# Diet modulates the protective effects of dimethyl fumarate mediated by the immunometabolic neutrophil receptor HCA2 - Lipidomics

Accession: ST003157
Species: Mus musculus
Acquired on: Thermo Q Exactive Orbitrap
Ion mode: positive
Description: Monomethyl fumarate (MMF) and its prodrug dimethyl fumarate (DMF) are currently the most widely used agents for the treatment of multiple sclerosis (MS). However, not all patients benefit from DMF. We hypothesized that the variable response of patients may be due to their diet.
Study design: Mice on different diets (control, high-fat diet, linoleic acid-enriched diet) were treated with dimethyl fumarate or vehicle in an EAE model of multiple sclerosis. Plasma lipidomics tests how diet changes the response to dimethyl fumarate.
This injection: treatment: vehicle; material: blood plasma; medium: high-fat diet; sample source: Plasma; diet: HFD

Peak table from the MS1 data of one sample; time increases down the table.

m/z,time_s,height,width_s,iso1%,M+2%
508.825,14,1.8e5,7,-,-
513.315,72,9.6e6,5,-,-
795.967,72,9.1e6,8,-,-
729.928,72,8.6e6,9,82,-
774.454,72,8.5e6,10,-,-
1150.668,72,6.2e6,12,-,-
587.359,72,5.4e6,9,-,-
914.545,72,5.1e6,17,-,-
1106.643,72,4.7e6,17,-,-
893.033,72,4.6e6,17,-,-
937.059,72,3.6e6,8,-,-
726.894,73,1.0e7,11,102,-
543.984,73,8.9e6,11,-,-
785.448,73,8.1e6,14,-,-
652.869,73,8.0e6,13,-,-
682.869,73,7.7e6,13,-,-
630.855,73,7.4e6,8,71,-
525.285,73,7.3e6,11,-,-
481.258,73,6.9e6,8,-,-
704.881,73,6.8e6,13,91,-
836.959,73,6.8e6,11,92,-
872.997,73,6.8e6,8,64,-
437.232,73,5.7e6,11,-,-
754.422,73,5.1e6,17,-,-
829.474,73,4.6e6,14,75,-
740.394,73,4.4e6,11,-,-
608.843,73,4.2e6,11,-,-
558.659,73,4.1e6,11,-,-
858.972,73,3.8e6,16,130,-
593.335,73,3.6e6,11,-,-
393.206,73,3.2e6,13,-,-
732.407,73,2.9e6,18,119,-
743.427,73,2.9e6,14,-,-
971.514,75,9.3e6,11,91,-
674.881,75,9.0e6,8,-,-
993.528,75,8.6e6,11,66,-
806.959,75,7.8e6,13,58,-
660.856,75,5.3e6,16,60,-
638.842,75,4.3e6,13,-,-
741.384,75,4.1e6,12,-,-
653.331,75,3.5e6,12,-,-
569.310,75,3.5e6,8,-,-
683.371,75,3.1e6,16,-,-
483.631,75,1.7e6,16,-,-
1303.676,77,1.0e7,12,72,-
1243.675,77,9.9e6,13,76,-
1479.778,77,9.6e6,9,68,-
935.474,77,9.4e6,9,143,-
1331.727,77,9.0e6,13,98,-
1463.806,77,9.0e6,13,82,-
671.321,77,8.6e6,12,85,-
1259.651,77,8.5e6,9,81,-
1523.806,77,8.0e6,13,-,-
1155.626,77,7.8e6,13,95,-
957.991,77,7.2e6,9,-,-
963.527,77,7.0e6,11,117,-
1171.599,77,6.8e6,9,-,-
1567.826,77,6.6e6,12,53,-
1507.830,77,6.4e6,13,81,-
1551.855,77,5.3e6,13,82,-
850.985,77,4.9e6,13,103,-
1595.882,77,4.8e6,13,101,-
1067.569,77,4.7e6,16,-,-
1127.574,77,4.6e6,12,-,-
589.307,80,7.1e6,9,-,-
1111.596,80,7.0e6,13,-,-
815.950,80,4.8e6,13,-,-
793.935,80,4.6e6,13,-,-
1640.912,80,3.0e6,16,-,-
752.444,85,4.9e6,8,-,-
616.043,85,4.3e6,8,-,-
512.982,85,2.9e6,8,-,-
572.351,85,2.3e6,8,-,-
356.217,88,7.5e6,8,27,-
372.190,88,2.6e6,8,-,-
395.266,88,1.8e6,8,-,-
443.237,90,4.0e6,13,20,-
282.202,90,6.7e5,7,-,-
334.119,90,6.6e5,8,-,-
499.284,90,5.9e5,8,-,-
504.168,93,2.0e6,10,30,-
467.270,93,1.7e6,12,33,20
250.176,93,1.5e6,10,-,-
361.232,93,6.3e5,7,-,-
843.036,93,4.9e5,10,-,-
295.225,93,4.6e5,15,-,-
886.559,93,4.5e5,9,-,-
550.287,93,4.5e5,7,-,-
626.402,93,4.1e5,9,-,-
641.412,93,3.4e5,13,-,-
277.214,93,3.2e5,10,-,-
321.240,95,9.5e5,10,-,-
324.130,95,8.6e5,10,21,-
350.148,95,7.7e5,10,-,-
534.314,95,6.5e5,13,33,-
372.129,95,6.4e5,10,-,-
353.228,95,5.7e5,16,-,-
310.233,95,5.7e5,10,-,-
279.092,95,5.3e5,10,-,-
821.023,95,3.8e5,12,-,-
464.280,95,2.9e5,9,-,-
776.495,95,2.5e5,15,93,-
272.059,95,2.3e5,6,-,-
388.103,95,2.3e5,6,-,-
799.513,95,1.9e5,14,-,-
611.727,95,1.6e5,10,134,-
501.286,96,2.6e6,10,30,-
512.332,96,2.5e6,10,29,-
302.148,96,2.0e6,10,17,-
771.482,96,5.9e5,13,36,-
335.147,96,5.7e5,10,-,-
478.194,96,4.6e5,10,-,-
536.332,96,4.5e5,20,-,-
518.321,96,3.0e5,12,-,-
500.176,96,1.6e5,10,-,-
389.155,97,1.5e6,10,24,-
289.105,97,1.2e6,10,17,-
405.128,97,4.7e5,10,-,-
435.259,97,4.6e5,10,-,-
339.249,97,2.1e5,12,-,-
482.291,97,1.8e5,6,-,-
866.055,97,1.7e5,14,-,-
666.173,97,1.5e5,10,-,-
439.275,99,2.6e6,13,-,-
301.096,99,8.5e5,9,-,-
413.277,99,2.3e5,8,-,-
471.265,99,2.3e5,9,-,-
299.181,99,2.2e5,7,-,-
264.194,99,2.1e5,10,-,-
821.524,99,2.1e5,10,-,-
429.182,99,2.0e5,10,-,-
451.232,99,1.9e5,10,-,-
904.895,99,1.8e5,16,-,-
316.164,101,2.0e6,11,25,-
338.145,101,8.1e5,9,-,-
368.277,101,5.3e5,9,19,-
435.211,101,4.0e5,11,42,-
769.444,101,3.0e5,20,54,-
453.165,101,3.0e5,11,-,-
583.251,101,2.8e5,13,41,-
904.561,101,2.7e5,16,-,-
411.269,101,2.6e5,14,-,-
437.191,101,2.5e5,11,-,-
349.196,101,2.3e5,13,-,-
831.517,101,2.1e5,11,64,-
537.335,101,1.7e5,19,-,-
483.291,101,1.5e5,15,-,-
753.472,103,1.0e6,21,49,15
337.102,103,4.9e5,10,-,-
344.277,103,4.2e5,10,-,-
419.238,103,3.4e5,9,-,-
538.347,103,3.1e5,15,34,-
415.209,103,2.4e5,12,-,-
303.121,103,2.2e5,12,-,-
789.447,103,1.9e5,26,-,-
653.456,103,1.9e5,22,-,-
877.556,103,1.7e5,7,-,-
919.904,103,1.6e5,9,-,-
846.528,103,1.6e5,11,-,-
856.044,103,1.6e5,18,-,-
409.253,105,2.6e6,12,21,-
425.227,105,1.9e6,10,23,7
365.275,105,4.0e5,10,-,-
513.275,105,3.1e5,10,-,-
679.771,105,2.0e5,5,-,-
461.204,105,1.9e5,12,-,-
833.528,105,1.8e5,17,-,-
445.230,107,2.7e5,13,-,-
278.207,107,2.2e5,13,-,-
636.162,108,3.1e5,16,33,-
540.362,111,6.2e5,11,31,-
394.292,111,4.2e5,9,22,-
304.298,111,3.6e5,13,22,-
878.564,112,2.0e5,22,54,-
562.345,112,1.8e5,14,-,-
370.292,113,1.0e6,11,24,-
856.550,113,2.6e5,22,72,-
834.539,113,1.9e5,19,91,-
812.524,113,1.9e5,19,-,-
490.290,114,5.2e5,13,-,-
534.316,114,4.4e5,11,37,-
655.272,114,3.4e5,14,46,-
757.503,114,1.7e5,27,46,-
413.285,116,4.7e5,11,26,-
318.238,116,2.3e5,17,24,-
415.202,116,2.0e5,10,-,-
466.290,116,1.8e5,13,30,-
429.259,116,1.6e5,11,-,-
335.217,117,1.3e6,10,16,-
351.191,117,4.6e5,10,20,-
679.435,117,2.2e5,31,-,-
381.259,117,1.8e5,11,-,-
439.275,119,5.9e6,10,29,4
396.308,119,4.8e5,10,24,-
407.176,126,5.7e5,8,26,-
536.332,126,3.3e5,13,28,-
365.134,126,2.4e5,10,-,-
293.209,126,2.1e5,10,-,-
321.239,126,2.0e5,11,-,-
305.245,128,5.3e5,10,19,-
514.289,129,4.5e5,18,31,-
588.303,129,2.1e5,8,-,-
455.270,130,5.6e6,10,30,4
372.309,130,1.6e6,10,26,-
394.329,130,1.6e6,11,24,-
422.324,130,2.8e5,10,-,-
432.190,130,2.5e5,13,-,-
371.325,132,2.2e5,7,-,-
727.459,132,1.6e5,6,-,-
915.322,133,2.3e5,13,-,-
393.307,133,2.0e5,7,-,-
889.887,135,2.1e5,10,-,-
804.485,135,2.1e5,16,-,-
858.277,135,1.7e5,12,-,-
969.348,135,1.5e5,7,-,-
492.306,136,2.5e6,21,29,-
739.493,136,2.1e6,15,53,-
301.139,136,8.1e5,7,-,-
383.202,136,5.2e5,10,-,-
881.297,136,4.8e5,12,42,-
320.254,136,4.3e5,14,-,-
869.787,136,3.9e5,7,-,-
711.698,136,3.0e5,6,-,-
890.555,136,2.7e5,14,-,-
963.598,136,2.5e5,7,-,-
1094.667,136,2.3e5,16,-,-
361.271,136,2.0e5,15,-,-
1001.615,136,1.8e5,12,-,-
722.705,136,1.8e5,9,-,-
839.517,136,1.6e5,16,-,-
564.303,136,1.6e5,12,-,-
540.303,138,7.1e6,12,26,-
490.288,138,4.8e6,10,25,-
481.230,138,2.1e6,10,32,-
500.311,138,1.6e6,10,33,-
556.277,138,1.6e6,12,28,20
450.296,138,1.3e6,10,-,-
431.215,138,1.2e6,10,-,-
506.262,138,9.8e5,10,33,-
925.323,138,6.7e5,7,-,-
506.321,138,6.1e5,10,-,-
621.300,138,6.0e5,10,-,-
919.571,138,4.5e5,9,-,-
755.467,138,4.3e5,13,-,-
948.091,138,4.2e5,6,-,-
1007.598,138,4.2e5,7,-,-
831.517,138,3.8e5,12,-,-
904.564,138,3.1e5,12,-,-
879.067,138,2.8e5,7,-,-
766.477,138,2.7e5,9,-,-
256.298,138,2.6e5,14,-,-
788.492,138,2.4e5,13,-,-
929.580,138,2.4e5,12,-,-
880.794,138,2.2e5,14,-,-
893.554,138,2.1e5,13,-,-
787.489,138,1.7e5,14,-,-
1094.922,138,1.6e5,13,-,-
398.324,140,1.3e6,10,29,-
603.290,140,7.2e5,9,-,-
471.265,140,5.0e5,10,-,-
530.321,140,4.7e5,9,-,-
643.283,140,4.5e5,12,-,-
859.032,140,3.7e5,12,-,-
516.304,143,7.3e6,12,24,-
606.292,143,3.9e6,12,32,-
457.230,143,2.3e6,10,-,-
532.277,143,1.8e6,10,-,-
926.079,143,7.2e5,9,-,-
848.530,143,6.6e5,7,-,-
913.234,143,6.5e5,9,-,-
796.502,143,6.3e5,7,-,-
935.826,143,6.0e5,10,-,-
734.214,143,5.1e5,13,-,-
903.310,143,4.8e5,12,-,-
805.498,143,4.6e5,10,-,-
1133.649,145,7.6e6,10,62,-
1059.633,145,5.8e6,12,68,-
582.292,145,5.1e6,16,26,-
531.245,145,2.8e6,10,38,-
1009.617,145,1.6e6,7,-,-
512.332,147,9.8e6,13,-,-
1035.634,147,5.9e6,7,64,-
550.326,147,3.2e6,12,-,-
476.311,147,2.4e6,10,-,-
884.552,147,1.6e6,10,-,-
424.340,150,4.6e6,11,-,-
507.246,150,4.3e6,21,-,-
1628.980,153,9.9e6,9,64,-
1101.621,153,3.5e6,21,81,-
1604.981,156,8.1e6,15,122,67
840.191,156,2.1e6,27,-,-
502.290,158,5.8e6,13,-,-
1333.817,158,4.8e6,18,96,-
1021.621,158,3.0e6,11,-,-
973.610,158,1.8e6,46,-,-
1025.650,158,1.6e6,28,-,-
1321.816,161,6.8e6,10,-,-
1079.128,161,5.5e6,6,103,-
1560.000,161,5.3e6,9,-,-
1322.318,161,4.6e6,11,-,-
337.271,161,2.4e6,20,-,-
298.345,161,1.9e6,10,-,-
871.044,161,1.6e6,19,-,-
1074.652,161,1.4e6,20,-,-
520.305,163,9.5e6,15,-,-
1078.626,163,9.2e6,11,61,-
1066.625,163,8.4e6,13,102,-
974.600,163,7.3e6,6,46,-
1001.652,163,6.4e6,11,-,-
1077.622,163,5.4e6,20,-,-
520.285,163,4.8e6,17,-,-
997.619,163,3.8e6,6,-,-
1062.150,166,4.2e6,10,-,-
399.207,166,2.3e6,9,-,-
536.295,166,1.3e6,10,-,-
558.292,167,7.9e6,10,-,-
800.253,167,2.3e6,16,-,-
690.188,167,2.2e6,31,-,-
1050.652,167,1.7e6,19,-,-
1052.320,167,7.9e5,13,-,-
1111.662,170,5.6e6,10,52,-
712.703,170,2.0e6,24,46,-
756.729,170,1.5e6,22,-,-
844.278,170,1.3e6,17,-,-
833.523,170,1.0e6,11,-,-
822.265,170,1.0e6,14,106,-
908.565,170,9.8e5,13,-,-
891.226,170,8.8e5,8,-,-
508.337,171,9.1e6,13,26,-
722.957,171,2.3e6,17,143,-
789.496,171,2.1e6,13,46,-
811.258,171,1.8e6,13,-,-
700.943,171,1.8e6,22,-,-
920.243,171,1.2e6,14,-,-
1017.300,171,1.1e6,12,-,-
659.094,171,9.1e5,8,160,-
586.306,171,8.4e5,8,-,-
400.339,173,6.0e6,12,23,-
534.292,173,5.3e6,23,-,-
789.247,173,2.9e6,16,56,-
777.987,173,2.8e6,14,108,-
723.208,173,2.8e6,35,53,-
711.951,173,2.4e6,24,59,-
528.341,173,1.9e6,12,-,-
1016.966,173,1.7e6,11,-,-
801.007,173,1.4e6,13,-,-
1051.657,173,1.3e6,13,-,-
668.426,173,1.2e6,19,-,-
679.182,173,1.2e6,29,-,-
833.271,173,1.1e6,10,-,-
679.432,173,1.0e6,14,-,-
811.008,173,7.9e5,13,-,-
1115.695,175,4.3e6,8,-,-
1139.695,175,4.3e6,8,63,-
928.582,175,4.0e6,24,224,-
767.233,175,3.4e6,14,36,-
972.606,175,3.3e6,14,88,-
552.341,175,3.0e6,12,47,-
756.227,175,2.9e6,27,-,-
778.239,175,2.8e6,19,-,-
756.478,175,2.7e6,17,66,-
533.260,175,2.7e6,8,-,-
766.983,175,2.5e6,22,-,-
745.471,175,2.4e6,26,51,-
1137.678,175,2.2e6,8,-,-
944.933,175,2.2e6,28,-,-
1002.292,175,1.7e6,16,101,-
755.975,175,1.6e6,14,-,-
978.943,175,1.2e6,11,-,-
846.532,175,1.2e6,8,-,-
857.217,175,1.1e6,8,-,-
850.198,175,1.0e6,14,-,-
644.752,175,1.0e6,11,-,-
905.234,175,9.5e5,11,-,-
920.577,175,9.2e5,8,-,-
811.760,175,8.9e5,13,-,-
829.513,175,6.9e5,14,-,-
745.220,178,4.0e6,21,-,-
957.931,178,3.2e6,37,188,-
701.194,178,2.6e6,22,-,-
701.446,178,2.4e6,18,65,-
987.281,178,2.3e6,20,-,-
788.995,178,1.8e6,14,-,-
974.284,178,1.6e6,14,-,-
959.944,178,1.4e6,12,-,-
528.306,178,1.3e6,16,-,-
724.465,178,1.1e6,14,-,-
884.555,182,8.3e6,18,137,-
840.863,182,7.7e6,22,24,-
1014.151,182,7.2e6,16,-,-
869.879,182,7.1e6,25,105,-
855.872,182,6.8e6,31,55,-
913.905,182,6.7e6,20,112,-
899.230,182,5.7e6,26,190,-
826.522,182,4.2e6,29,-,-
943.256,182,3.9e6,18,173,-
734.214,182,3.9e6,27,-,-
856.208,182,3.5e6,29,93,-
841.532,182,3.1e6,18,46,-
811.847,182,3.0e6,30,-,-
